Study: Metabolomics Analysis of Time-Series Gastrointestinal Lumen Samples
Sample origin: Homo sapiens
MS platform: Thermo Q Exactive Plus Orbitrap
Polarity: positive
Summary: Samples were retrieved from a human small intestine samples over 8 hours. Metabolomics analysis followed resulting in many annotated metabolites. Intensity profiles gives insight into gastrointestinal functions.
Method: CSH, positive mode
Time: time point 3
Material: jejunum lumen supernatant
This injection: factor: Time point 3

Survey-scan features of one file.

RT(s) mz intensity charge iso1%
727 214.1449 7.0e5 - -
727 252.2331 1.5e5 - -
727 301.1490 1.3e5 - -
727 614.8218 1.2e5 - -
727 130.1618 2.7e5 - -
727 243.9425 1.5e5 - -
727 122.0969 1.3e5 - -
727 142.1232 1.2e5 - -
728 188.0545 5.3e5 - -
728 158.0356 1.3e5 - -
728 549.4726 1.1e5 - -
728 238.0685 1.1e5 - -
728 304.0603 1.0e5 - -
728 436.3273 2.9e5 - -
728 472.4379 1.2e5 - -
729 400.3995 1.2e5 - -
729 196.1201 1.1e5 - -
730 256.0472 1.7e5 - -
730 130.1539 1.2e5 - -
730 201.0591 1.1e5 - -
730 214.0679 1.9e5 - -
730 520.4380 1.0e5 - -
731 294.2440 3.2e5 - -
731 210.0591 2.2e5 - -
731 158.0198 1.5e5 - -
731 228.2332 1.7e5 - -
732 401.3752 2.3e5 - -
732 130.1653 1.4e5 - -
732 214.1450 7.3e5 - -
732 298.2751 3.2e5 - -
732 415.3908 1.8e5 - -
732 217.0982 1.1e5 - -
733 158.0353 1.5e5 - -
733 214.0713 4.1e5 - -
733 196.1808 1.5e5 - -
733 214.1163 1.5e5 - -
733 301.1477 1.2e5 - -
734 310.2389 1.8e5 - -
734 220.0518 1.9e5 - -
734 178.1345 1.8e5 - -
734 466.3815 1.5e5 - -
734 422.3279 1.5e5 - -
734 344.8670 1.3e5 - -
734 199.1821 1.1e5 - -
734 144.1389 1.1e5 - -
735 142.0043 4.6e5 - -
735 144.1752 3.1e5 - -
735 214.0635 2.0e5 - -
735 180.1026 1.5e5 - -
735 140.9978 1.3e5 - -
735 284.9944 1.2e5 - -
735 520.4377 1.1e5 - -
735 399.3597 1.6e5 - -
735 495.4158 1.5e5 - -
735 419.3171 1.3e5 - -
735 180.1601 1.2e5 - -
735 232.1150 1.1e5 - -
736 211.1943 6.4e5 - -
736 315.2112 5.5e5 - -
736 362.0186 1.4e5 - -
736 443.4222 1.3e5 - -
736 256.2642 1.1e5 - -
736 130.1861 1.1e5 - -
737 214.1436 4.3e5 - -
737 278.2491 1.4e5 - -
737 470.8134 1.1e5 - -
737 130.1874 1.1e5 - -
737 158.0640 1.1e5 - -
738 450.3593 4.0e5 1 36
738 167.0347 2.4e5 - -
738 243.9425 1.5e5 - -
738 425.4479 1.3e5 - -
738 356.3173 1.2e5 - -
738 465.3787 6.7e5 - -
738 397.3803 5.0e5 1 33
738 534.4537 3.4e5 - -
738 209.2020 3.1e5 - -
738 336.2521 2.9e5 - -
738 548.8303 2.1e5 - -
738 254.2488 1.9e5 - -
738 412.8547 1.8e5 - -
738 448.3517 1.8e5 - -
738 304.2622 1.7e5 - -
738 285.2907 1.5e5 - -
738 515.4261 1.5e5 - -
738 394.2946 1.4e5 - -
738 342.3125 1.3e5 - -
738 532.4407 1.3e5 - -
738 130.1331 1.2e5 - -
738 284.2961 1.2e5 - -
738 383.3646 7.4e5 - -
738 399.3961 3.8e5 - -
738 291.2441 2.4e5 - -
738 391.3156 2.4e5 - -
738 214.9577 2.1e5 - -
738 478.4309 1.7e5 - -
738 130.1653 1.6e5 - -
738 312.2546 1.6e5 - -
738 215.1058 1.6e5 - -
738 400.8286 1.3e5 - -
738 208.8921 1.1e5 - -
739 259.1484 3.4e5 - -
739 214.0643 1.7e5 - -
739 352.2474 1.2e5 - -
739 158.1909 2.7e5 - -
739 287.1799 1.7e5 - -
739 316.2148 1.4e5 - -
739 228.1969 1.2e5 - -
739 304.0603 1.1e5 - -
739 558.8597 1.1e5 - -
739 142.1231 1.1e5 - -
739 191.0712 1.1e5 - -
740 198.1775 2.8e5 - -
740 177.0222 1.5e5 - -
740 206.8947 1.5e5 - -
740 238.0685 1.2e5 - -
740 196.2198 1.1e5 - -
741 301.1955 5.9e5 1 25
741 367.3372 2.3e5 - -
741 158.0353 1.7e5 - -
741 140.1268 1.3e5 - -
742 198.1971 1.6e5 - -
742 166.1596 1.2e5 - -
742 240.2290 1.2e5 - -
742 223.2174 1.3e5 - -
742 197.1682 1.0e5 - -
743 481.4000 1.9e5 - -
743 341.3177 1.4e5 - -
743 1073.0378 7.8e5 1 74
743 1101.0720 3.8e5 1 72
743 1072.0208 3.0e5 - -
743 391.2560 1.7e5 - -
743 304.1791 1.6e5 - -
743 356.3285 1.3e5 - -
743 183.1944 1.2e5 - -
743 159.0268 2.3e5 - -
743 156.1389 1.3e5 - -
744 458.4221 2.0e5 - -
744 214.1162 1.5e5 - -
744 195.1865 3.4e5 - -
745 468.8164 1.4e5 - -
745 187.1268 1.2e5 - -
745 283.2837 3.8e5 - -
745 536.8045 1.2e5 - -
746 548.4693 2.3e5 - -
746 342.8700 2.1e5 - -
746 141.1391 1.3e5 - -
746 600.8477 1.1e5 - -
746 372.3206 1.1e5 - -
746 299.3068 1.1e5 - -
746 214.1128 2.5e5 - -
746 167.0347 2.2e5 - -
746 170.1545 1.0e5 - -
747 385.3805 5.8e5 1 27
747 214.0648 2.5e5 - -
747 415.3908 2.1e5 - -
747 214.1179 1.4e5 - -
747 274.8823 1.4e5 - -
747 241.1744 5.7e5 - -
747 227.2074 4.1e5 - -
747 284.9112 2.2e5 - -
747 214.0678 2.0e5 - -
747 268.2280 1.6e5 - -
748 172.2066 4.4e5 - -
748 213.1918 2.1e5 - -
748 158.0197 1.5e5 - -
748 397.3441 1.2e5 - -
748 214.1232 1.2e5 - -
748 130.1320 1.1e5 - -
748 214.1095 3.8e5 - -
748 410.8576 3.6e5 - -
748 297.2913 3.3e5 - -
748 372.0478 1.5e5 - -
748 413.3753 1.4e5 - -
748 352.2473 1.2e5 - -
748 314.2701 1.1e5 - -
748 241.2230 2.5e5 - -
748 384.3680 2.0e5 - -
748 666.8371 1.1e5 - -
748 450.3428 1.1e5 - -
748 228.1970 1.0e5 - -
749 186.2224 2.5e5 - -
749 130.1648 1.9e5 - -
749 480.8425 1.9e5 - -
749 121.0289 1.6e5 - -
749 123.1018 1.1e5 - -
749 402.8259 1.1e5 - -
750 420.8864 7.4e5 - -
750 283.2755 4.9e5 - -
750 130.1617 3.2e5 - -
750 281.2681 2.7e5 - -
750 530.8625 2.3e5 - -
750 123.0992 1.6e5 - -
750 501.4101 1.5e5 - -
750 472.4378 1.3e5 - -
750 284.9945 1.3e5 - -
750 152.1440 1.2e5 - -
750 240.2289 1.1e5 - -
750 588.8210 1.5e5 - -
751 422.8834 2.6e5 - -
751 160.0316 1.3e5 - -
751 478.8453 2.8e5 - -
751 237.0766 2.4e5 - -
751 159.0272 1.5e5 - -
751 302.1990 1.3e5 - -
752 158.0197 1.4e5 - -
752 142.1595 1.2e5 - -
753 232.1150 1.1e5 - -
753 420.9695 1.1e5 - -
753 256.1369 1.1e5 - -
753 212.0752 4.6e5 - -
753 214.0367 4.5e5 - -
753 213.2285 2.4e5 - -
753 214.9576 2.2e5 - -
754 535.4573 1.2e5 - -
754 218.0852 2.4e5 - -
754 412.8547 2.0e5 - -
754 310.2387 1.9e5 - -
754 201.0590 1.1e5 - -
754 352.8989 6.0e5 - -
754 218.9206 3.7e5 - -
754 354.8958 2.4e5 - -
754 196.1810 1.7e5 - -
754 614.8206 1.6e5 - -
754 488.9567 1.3e5 - -
754 258.1283 1.3e5 - -
754 215.1516 1.1e5 - -
755 225.1969 2.9e5 - -
755 391.3157 1.9e5 - -
755 506.4223 1.6e5 - -
755 447.9056 1.4e5 - -
755 131.1566 1.4e5 - -
755 684.8046 1.3e5 - -
755 257.1692 1.8e5 - -
755 155.1548 1.8e5 - -
755 191.0714 1.1e5 - -
756 750.7961 1.5e5 - -
756 130.1865 1.3e5 - -
756 196.2202 1.2e5 - -
756 144.1752 3.2e5 - -
756 181.1705 2.2e5 - -
756 752.7937 1.3e5 - -
756 600.8475 1.2e5 - -
756 238.0685 1.0e5 - -
757 198.1775 2.6e5 - -
757 546.8330 2.4e5 - -
757 490.8713 2.0e5 - -
757 342.1930 1.9e5 - -
757 228.2334 1.5e5 - -
757 198.9574 1.4e5 - -
757 214.1194 2.1e5 - -
757 304.2623 1.8e5 - -
758 284.2785 1.1e5 - -
758 158.0639 1.1e5 - -
758 334.2366 1.5e5 - -
758 329.1059 1.2e5 - -
758 142.0009 1.1e5 - -
758 318.2416 2.6e5 - -
758 160.0149 2.1e5 - -
758 196.1599 1.6e5 - -
758 558.8590 1.4e5 - -
758 478.4309 1.4e5 - -
758 481.2553 1.3e5 - -
758 734.8249 1.2e5 - -
758 590.8185 1.2e5 - -
758 161.0075 1.2e5 - -
758 230.1021 1.1e5 - -
758 301.1481 1.1e5 - -
759 598.8501 3.0e5 - -
759 239.2256 6.9e5 - -
759 488.8742 6.4e5 - -
759 556.8622 4.7e5 - -
759 449.3390 4.4e5 1 27
759 167.1549 2.8e5 - -
759 682.8088 2.6e5 - -
759 415.2742 2.5e5 - -
759 870.8019 1.1e5 - -
760 153.1391 4.9e5 - -
760 229.1097 2.0e5 - -
760 666.8380 1.2e5 - -
760 284.9945 1.2e5 - -
760 187.1268 1.1e5 - -
760 142.0043 4.1e5 - -
760 624.8498 3.5e5 - -
760 760.8253 2.8e5 - -
760 626.8458 1.2e5 - -
761 692.8376 5.0e5 - -
761 744.8542 4.0e5 - -
761 214.1096 3.1e5 - -
761 828.8123 2.4e5 - -
761 896.8015 1.8e5 - -
761 694.8344 1.7e5 - -
761 178.1345 7.2e5 - -
761 872.8359 5.3e5 - -
761 217.1054 4.7e5 - -
761 138.1283 3.2e5 - -
761 880.8292 2.2e5 - -
761 194.1294 2.0e5 - -
761 799.8344 1.9e5 - -
761 948.8183 1.9e5 - -
761 132.1388 1.1e5 - -
761 762.8235 1.1e5 - -
761 157.9909 1.1e5 - -
762 294.9401 7.8e5 - -
762 1042.8056 7.2e5 - -
762 804.8480 6.6e5 - -
762 736.8595 5.3e5 - -
762 429.2417 5.0e5 1 19
762 446.8892 1.2e5 - -
762 187.0582 5.4e5 1 22
762 258.0986 4.3e5 - -
762 760.9077 2.8e5 - -
762 214.0679 2.5e5 - -
762 220.1682 1.6e5 - -
762 214.1162 1.5e5 - -
762 146.1657 1.3e5 - -
762 215.1058 1.3e5 - -
763 198.9573 6.3e5 - -
763 488.9576 6.2e5 - -
763 556.9455 5.7e5 - -
763 420.9696 5.2e5 - -
763 672.8555 2.7e5 - -
763 604.8676 2.5e5 - -
763 624.9329 2.4e5 - -
763 140.0686 1.9e5 - -
763 157.0841 1.2e5 - -
763 260.0948 1.2e5 - -
763 128.9540 5.4e5 - -
763 264.9295 4.2e5 - -
763 332.9169 2.7e5 - -
763 160.1815 1.7e5 - -
764 172.2066 5.5e5 - -
764 468.8923 4.1e5 - -
764 400.9047 3.3e5 - -
764 173.0791 3.3e5 - -
764 536.8801 2.6e5 - -
764 740.8437 2.5e5 - -
764 258.1507 2.4e5 - -
764 274.2752 2.4e5 - -
764 214.0644 1.4e5 - -
764 214.1197 1.1e5 - -
764 252.0467 3.0e5 - -
764 198.1968 1.3e5 - -
764 159.0271 1.2e5 - -
764 608.8791 7.8e5 - -
764 540.8915 7.6e5 1 10
764 472.9038 6.6e5 1 6
764 676.8666 3.5e5 - -
764 854.8296 1.8e5 - -
764 786.8425 1.7e5 - -
764 198.1944 1.3e5 - -
764 718.8529 1.2e5 - -
764 802.8142 1.1e5 - -
765 556.8629 1.5e5 - -
765 186.2225 2.2e5 - -
765 420.8865 2.2e5 - -
765 352.8991 1.8e5 - -
765 760.8274 1.2e5 - -
766 214.1437 2.6e5 1 16
766 196.1619 1.3e5 - -
766 896.8149 1.1e5 - -
766 218.9206 1.0e5 - -
767 670.8500 1.2e5 - -
768 534.8744 2.3e5 - -
768 156.0427 1.0e5 - -
768 466.8869 1.9e5 - -
768 492.8860 1.5e5 - -
768 214.1166 1.4e5 - -
769 602.8623 1.5e5 - -
769 560.8737 1.0e5 - -
769 214.0365 3.5e5 - -
769 164.9212 1.2e5 - -
772 164.9307 1.0e5 - -
772 135.1021 6.2e5 - -
773 214.0300 3.8e5 - -
773 146.9810 1.7e5 - -
773 125.9867 2.2e5 - -
774 196.1622 1.2e5 - -
775 414.8702 1.2e5 - -
775 135.1020 5.2e5 - -
778 125.9867 3.0e5 - -
